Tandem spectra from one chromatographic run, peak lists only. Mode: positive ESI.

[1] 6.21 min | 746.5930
intense | 184.0733	605.5502
moderate | 185.0748	606.5340	506.5641	603.5286	245.1252	124.9972	374.0138	267.0689	265.2658	746.5978	561.6717	135.1189

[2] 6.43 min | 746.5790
intense | 184.0690
moderate | 605.5346	606.5395	185.0723	746.5798
faint | 265.2468	744.5748	186.0736	267.2629	155.0083	604.5287	109.0975	308.2825	563.5739

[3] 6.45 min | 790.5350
intense | 184.0683	605.5323
moderate | 606.5335	185.0706	788.5909	603.5159
faint | 607.5430	352.2742	186.0742	265.2482	124.9950	341.2946	267.2583	121.0972

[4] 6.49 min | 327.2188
intense | 327.2207
moderate | 325.2026	261.8845	115.9640	107.0827	244.8751	247.8702	228.8941	238.8688	149.0236	177.1629	197.0920	183.0151	195.8884

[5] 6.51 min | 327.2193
intense | 327.2176	149.0181
moderate | 261.8855	150.0211	325.2025	243.8705	285.2646	128.9800	115.9607	233.8955	196.8688	174.8712	204.9912	172.9863

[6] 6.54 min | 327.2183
intense | 327.2182
moderate | 325.2005	282.2711	217.8739	133.0991	150.0249	243.8680	149.1264	215.8808	223.1457	239.1785	241.0697	325.0565	271.0474

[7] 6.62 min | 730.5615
intense | 339.2834	184.0707	337.2653	340.2872
moderate | 589.5472	307.2932	392.2866	338.2698	265.2502	294.3098	591.5626	590.5507	393.2867	121.0979

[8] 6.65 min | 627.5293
intense | 327.2273	341.3015	624.0333
moderate | 305.2412	351.2473	267.2750	301.1366	328.2377	343.2125	625.0319	121.1023	109.1084	287.2496	624.6175

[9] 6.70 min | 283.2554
intense | 107.0825	215.8827	121.0981	135.1134	145.0983	210.8825	150.0216	177.1236	243.1642	247.2349	242.1577	149.0401	169.0957	185.0964

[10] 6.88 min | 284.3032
intense | 284.3019	157.1027	145.1037	203.1863	149.0970	147.1214	159.1224	171.1241	102.0926	269.2349	244.1862	135.1217	161.1393	205.1798

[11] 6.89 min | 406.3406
intense | 184.0792	264.2766	360.3302
moderate | 185.0850	349.3631	215.0277	325.2024	355.3052	369.1357	98.9834	257.1875	175.1500	368.3875	303.1286

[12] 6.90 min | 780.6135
intense | 184.0800	361.2840
moderate | 641.6102	639.5918	362.2856	203.1852	146.9854	121.1064	420.3339	599.5178	392.3006	389.3161	337.2912	119.0889

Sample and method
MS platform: maXis
Run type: blank
Method: aqueous extract, maXis
Title: Human dataset
